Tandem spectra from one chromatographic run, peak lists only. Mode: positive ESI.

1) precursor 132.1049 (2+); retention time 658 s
90.055=100
87.056=4

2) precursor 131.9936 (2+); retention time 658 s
90.056=100

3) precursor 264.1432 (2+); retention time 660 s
132.077=100
133.081=70
90.056=18
91.059=8

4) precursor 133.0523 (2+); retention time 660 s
91.059=100
90.056=54

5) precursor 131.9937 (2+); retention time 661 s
90.056=100

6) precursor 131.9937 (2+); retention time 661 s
90.055=100

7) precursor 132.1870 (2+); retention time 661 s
90.055=100

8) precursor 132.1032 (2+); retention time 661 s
90.055=100

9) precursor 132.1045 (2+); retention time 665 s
90.056=100
87.056=4

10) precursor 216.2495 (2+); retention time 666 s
226.194=100
224.156=90
89.225=89
194.442=89
205.585=85
210.517=84

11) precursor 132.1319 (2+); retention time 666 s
90.056=100

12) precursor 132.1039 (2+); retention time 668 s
90.056=100

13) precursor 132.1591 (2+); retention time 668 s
90.056=100
87.056=4

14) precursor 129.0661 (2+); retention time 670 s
83.061=100
129.066=29
56.050=7

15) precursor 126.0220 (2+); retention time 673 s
126.022=100
108.012=52
108.996=3

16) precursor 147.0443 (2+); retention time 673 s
84.045=100
130.050=62
56.050=7

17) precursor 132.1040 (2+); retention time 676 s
90.055=100
87.056=4

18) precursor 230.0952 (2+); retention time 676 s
186.106=100
127.033=96
230.096=50
60.082=50
70.066=49
71.069=26
69.058=23
214.940=19
68.050=16
100.022=10

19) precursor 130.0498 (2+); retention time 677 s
84.045=100
130.050=23
56.050=6
85.029=5

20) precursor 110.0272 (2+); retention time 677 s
92.017=100
110.027=70
83.061=37
93.045=27
56.050=12

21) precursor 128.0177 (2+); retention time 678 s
128.018=100
110.008=51

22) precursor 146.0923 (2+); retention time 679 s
146.092=100
87.045=68
86.061=52
60.056=17
104.071=16
128.082=10
69.034=9
111.055=6
129.066=5

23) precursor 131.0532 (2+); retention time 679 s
85.048=100
131.054=30
84.045=29
57.054=6
86.032=5

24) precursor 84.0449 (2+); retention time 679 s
84.045=100
56.050=54

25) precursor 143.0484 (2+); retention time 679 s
126.022=100
93.095=16
60.927=16
106.178=16
60.561=15
52.695=14
78.246=14
67.553=14

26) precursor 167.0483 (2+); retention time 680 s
126.022=100
108.012=12

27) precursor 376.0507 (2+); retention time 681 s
126.022=100
251.037=52
108.012=9

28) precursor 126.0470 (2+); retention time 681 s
108.012=100

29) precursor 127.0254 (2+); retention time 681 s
127.026=100
109.016=45
109.999=3
108.011=2
85.051=2

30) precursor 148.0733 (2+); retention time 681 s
85.048=100
131.054=82
84.045=45
130.050=9
57.054=7
102.075=5
56.050=4

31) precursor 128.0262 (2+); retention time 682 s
110.008=100
108.012=4
110.992=4

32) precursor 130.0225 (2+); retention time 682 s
84.045=100
56.050=6
85.029=5

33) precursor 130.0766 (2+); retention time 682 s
84.045=100
56.050=7
85.029=5

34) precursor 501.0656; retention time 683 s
126.022=100
251.037=63
376.051=48
108.012=14

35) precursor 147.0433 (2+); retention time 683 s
84.045=100
130.050=57
56.050=7
101.071=5

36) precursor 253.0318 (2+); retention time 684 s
126.022=100
128.018=82
108.012=5
110.008=5

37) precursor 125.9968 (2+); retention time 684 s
108.012=100
108.996=5

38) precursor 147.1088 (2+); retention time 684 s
84.045=100
130.050=68
56.050=6
101.071=5

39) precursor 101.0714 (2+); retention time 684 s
84.045=100
56.050=37

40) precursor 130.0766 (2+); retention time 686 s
84.045=100
56.050=6
85.029=5

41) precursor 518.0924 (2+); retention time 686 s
126.022=100
251.037=67
376.051=65
501.065=47
108.012=19
216.357=14
216.382=13
186.942=7
109.476=6
78.267=6

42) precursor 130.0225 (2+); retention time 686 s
84.045=100
56.050=7
85.029=5

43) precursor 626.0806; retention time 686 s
126.022=100
251.037=71
501.066=64
376.051=37
108.012=16

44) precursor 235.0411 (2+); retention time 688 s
110.027=100
216.523=15
92.017=14

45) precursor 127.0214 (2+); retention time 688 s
109.016=100
85.051=8
108.012=5
109.998=4

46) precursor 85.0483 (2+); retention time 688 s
85.048=100
57.054=37
56.050=13
57.047=7
88.360=5
55.613=5
88.355=4
56.021=4

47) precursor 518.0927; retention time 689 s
211.259=100
126.022=52
251.036=29
376.050=22
501.065=18
303.307=14
226.179=7
327.166=6

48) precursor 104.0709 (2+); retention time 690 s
87.045=100
69.034=35
86.061=27
104.071=5

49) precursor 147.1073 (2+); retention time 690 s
84.045=100
130.050=59
56.050=8
101.071=5

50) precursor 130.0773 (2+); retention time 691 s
84.045=100
56.050=6
85.029=5

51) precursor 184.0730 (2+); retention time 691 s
184.073=100
86.097=38
125.000=20
98.985=15
71.074=9
60.081=9
104.107=2

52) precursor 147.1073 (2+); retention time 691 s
84.045=100
130.050=67
56.050=7
101.071=6

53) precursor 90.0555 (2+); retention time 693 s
90.056=100
72.081=73
72.045=61
68.148=11
58.733=11
54.178=9

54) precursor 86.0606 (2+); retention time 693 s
69.034=100
86.061=44
68.050=6

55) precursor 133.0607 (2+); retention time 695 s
74.024=100
87.056=44
91.059=38
90.056=18
133.061=13
88.040=13
116.035=13
70.029=5

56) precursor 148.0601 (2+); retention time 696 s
84.045=100
102.055=26
130.050=23
56.050=10
148.061=7
131.054=4

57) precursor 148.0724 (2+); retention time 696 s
84.045=100
102.055=24
130.050=22
56.050=10
85.048=4

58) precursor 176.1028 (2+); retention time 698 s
176.103=100
130.098=34
134.045=30
71.050=26
88.040=24
74.024=10
70.066=9
60.056=9
116.035=8
134.081=7

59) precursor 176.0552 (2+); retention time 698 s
134.045=100
130.098=88
88.040=79
71.050=67
74.024=38
116.035=30
70.066=22
60.056=21
130.050=18
134.081=17

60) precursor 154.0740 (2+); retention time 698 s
89.055=100
136.064=31
107.066=31
60.057=13
154.075=10

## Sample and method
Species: Mus musculus
Instrument: Thermo Q Exactive HF hybrid Orbitrap
Sample: material: Retina; extract: 80% methanol; strain: C57BL/6J; method: HILIC; SeQuant ZIC-pHILIC (150 x 2.1mm, 5um); time: postnatal day 10; health: normal control; treatment: vehicle (PBS)
Data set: Postnatal hyperglycemia alters amino acid profile in retinas
Accession: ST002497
